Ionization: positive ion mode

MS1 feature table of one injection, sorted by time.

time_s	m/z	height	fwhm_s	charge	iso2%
779	468.404	1.1e1	6	-	-
780	101.010	1.3e1	2	-	-
780	394.346	1.1e1	4	-	-
780	153.964	8.1e0	4	-	-
780	160.985	5.1e0	5	-	-
781	141.987	2.6e1	3	-	-
781	165.988	1.6e1	5	-	-
781	144.993	7.2e0	3	-	-
781	158.963	4.0e1	9	-	-
781	102.008	6.1e0	5	-	-
782	145.957	2.0e1	6	-	-
782	183.977	5.1e0	6	-	-
783	274.850	5.1e0	3	-	-
783	101.963	5.1e0	7	-	-
784	158.004	1.5e1	12	-	-
784	102.511	6.3e0	3	-	-
784	385.288	1.2e1	5	-	-
784	110.519	6.1e0	5	-	-
785	142.992	1.3e1	4	-	-
785	101.009	1.3e1	11	-	-
786	101.072	1.5e1	9	-	-
786	140.995	3.1e1	6	-	-
786	526.433	7.1e0	5	-	-
786	131.532	5.1e0	4	-	-
787	186.972	3.5e1	8	-	-
787	223.991	2.1e1	4	-	-
787	140.956	1.1e1	3	-	-
787	112.963	7.1e0	5	-	-
788	143.959	4.6e1	12	-	-
788	364.340	1.3e1	4	-	-
788	128.956	1.6e1	6	-	-
788	335.266	1.2e1	5	-	-
788	533.399	6.1e0	4	-	-
789	117.963	1.8e1	5	-	-
789	101.508	1.2e1	13	-	-
789	529.373	5.1e0	6	-	-
789	243.881	3.4e1	5	-	-
789	313.902	1.4e1	7	-	-
790	113.967	3.0e1	10	-	-
790	241.889	2.6e1	5	-	-
790	258.901	8.1e0	5	-	-
790	114.973	5.1e0	4	-	-
791	113.964	2.4e1	9	-	-
791	282.905	7.1e0	7	-	-
792	353.270	1.8e1	2	-	-
792	102.506	6.1e0	6	-	-
792	223.989	1.4e1	3	-	-
793	158.961	3.0e1	4	-	-
793	295.891	1.0e1	5	-	-
794	145.953	1.9e1	7	-	-
794	531.372	1.3e1	8	-	-
795	186.981	3.8e1	3	-	-
795	110.959	1.0e1	4	-	-
795	110.021	3.0e1	3	-	-
795	417.242	1.6e1	3	-	-
795	124.961	8.4e0	4	-	-
795	114.008	7.1e0	5	-	-
795	195.988	7.1e0	7	-	-
796	137.965	1.5e1	6	-	-
796	101.506	1.0e1	5	-	-
796	124.957	5.1e0	5	-	-
796	101.070	1.4e1	8	-	-
796	286.907	7.1e0	4	-	-
797	101.011	9.0e0	9	-	-
797	125.969	1.4e1	5	-	-
798	367.377	1.7e1	8	-	-
798	158.962	2.6e1	7	-	-
798	138.978	1.1e1	6	-	-
799	165.987	1.5e1	4	-	-
799	263.233	1.2e1	6	-	-
799	429.313	8.1e0	5	-	-
799	112.957	8.1e0	4	-	-
800	457.231	1.6e1	2	-	-
800	366.370	4.6e1	6	-	-
800	186.973	3.4e1	4	-	-
800	282.907	7.1e0	6	-	-
801	137.964	1.2e1	3	-	-
801	182.963	3.2e1	3	-	-
801	110.020	2.0e1	4	-	-
801	571.466	7.1e0	3	-	-
802	154.968	1.3e1	5	-	-
802	124.962	7.1e0	3	-	-
803	158.968	2.9e1	11	-	-
803	160.986	6.8e0	6	-	-
804	113.963	2.4e1	9	-	-
804	144.982	1.4e1	17	-	-
804	101.508	1.3e1	12	-	-
804	146.981	7.1e0	5	-	-
805	367.382	1.5e1	3	-	-
806	140.998	3.7e1	9	-	-
806	142.993	2.1e1	4	-	-
806	113.514	5.1e0	7	-	-
806	433.239	5.1e0	6	-	-
806	241.883	2.4e1	5	-	-
806	424.346	8.1e0	4	-	-
807	102.129	7.1e0	4	-	-
807	336.312	9.1e0	4	-	-
808	243.888	3.5e1	3	-	-
808	125.970	9.2e0	4	-	-
808	183.966	7.0e0	7	-	-
809	110.022	2.4e1	3	-	-
809	284.911	1.7e1	6	-	-
809	526.418	9.1e0	5	-	-
809	182.963	3.0e1	5	-	-
809	338.283	1.2e1	4	-	-
809	571.456	8.1e0	6	-	-
810	484.385	8.1e0	7	-	-
810	570.476	5.1e0	6	-	-
811	128.952	1.3e1	8	-	-
811	271.094	1.1e1	2	-	-
811	113.018	2.4e1	5	-	-
811	223.990	2.0e1	5	-	-
811	113.965	1.8e1	12	-	-
811	452.405	8.7e0	4	-	-
812	491.173	7.1e0	3	-	-
812	182.968	3.0e1	6	-	-
812	417.239	1.4e1	5	-	-
812	790.595	1.1e1	4	-	-
812	113.518	7.0e0	5	-	-
812	126.975	6.1e0	4	-	-
813	245.882	1.3e1	5	-	-
813	834.613	7.1e0	5	-	-
814	337.271	4.4e1	5	-	-
814	101.010	1.2e1	4	-	-
814	182.192	1.1e1	3	-	-
814	270.606	1.0e1	6	-	-
814	300.967	7.1e0	3	-	-
815	100.011	2.3e1	8	-	-
815	101.069	1.5e1	11	-	-
815	542.190	1.0e1	3	-	-
815	452.391	8.1e0	6	-	-
815	391.288	5.4e0	5	-	-
815	511.271	5.1e0	5	-	-
816	302.980	4.2e1	5	-	-
816	270.102	3.0e1	6	-	-
816	130.969	8.1e0	7	-	-
816	1023.441	5.1e0	5	-	-
817	186.973	3.2e1	4	-	-
817	154.968	1.7e1	3	-	-
817	102.131	5.1e0	6	-	-
817	965.530	2.3e1	4	-	-
817	693.481	5.1e0	7	-	-
818	290.607	2.5e1	7	-	-
818	271.094	1.9e1	5	-	-
818	536.197	1.4e1	4	-	-
818	139.028	6.1e0	3	-	-
818	466.259	3.4e1	6	-	-
818	153.966	8.1e0	3	-	-
818	114.013	7.1e0	3	-	-
819	483.273	4.9e1	4	-	-
819	224.981	5.1e0	4	-	-
819	337.277	2.6e1	7	-	-
819	101.011	8.1e0	5	-	-
820	270.097	4.2e1	5	-	-
820	417.237	1.3e1	4	-	-
820	157.001	1.2e1	4	-	-
820	125.968	1.2e1	9	-	-
820	256.911	1.2e1	5	-	-
820	100.958	1.1e1	5	-	-
820	128.952	6.1e0	4	-	-
820	645.469	5.1e0	5	-	-
820	110.019	2.3e1	5	-	-
820	537.186	1.8e1	3	-	-
820	117.959	1.3e1	8	-	-
820	146.984	8.6e0	4	-	-
820	538.179	8.1e0	5	-	-
820	883.581	8.1e0	6	-	-
821	145.954	2.1e1	9	-	-
821	158.965	1.8e1	2	-	-
821	142.994	1.7e1	5	-	-
821	628.511	9.1e0	5	-	-
821	145.959	2.5e1	5	-	-
821	394.354	5.1e0	3	-	-
822	505.243	4.2e1	4	-	-
822	580.200	7.1e0	4	-	-
822	165.988	2.0e1	12	-	-
822	408.362	9.2e0	4	-	-
822	270.595	9.1e0	5	-	-
823	113.015	3.5e1	55	-	-
823	115.965	2.9e1	13	-	-
824	140.999	3.7e1	15	-	-
824	243.885	3.6e1	3	-	-
824	341.362	2.4e1	9	-	-
824	166.986	6.1e0	7	-	-
824	158.968	2.7e1	4	-	-
824	174.960	5.1e0	4	-	-
825	312.256	2.2e1	3	-	-
825	153.960	9.1e0	2	-	-
826	241.886	1.8e1	7	-	-
826	839.548	1.7e1	6	-	-
826	215.888	9.1e0	4	-	-
827	878.657	9.1e0	7	-	-
827	385.290	6.0e0	5	-	-
828	570.457	8.1e0	3	-	-
828	663.488	5.3e0	7	-	-
828	113.965	2.2e1	18	-	-
828	158.005	1.0e1	3	-	-
828	795.544	9.1e0	5	-	-
829	182.964	3.6e1	15	-	-
829	241.890	2.4e1	4	-	-
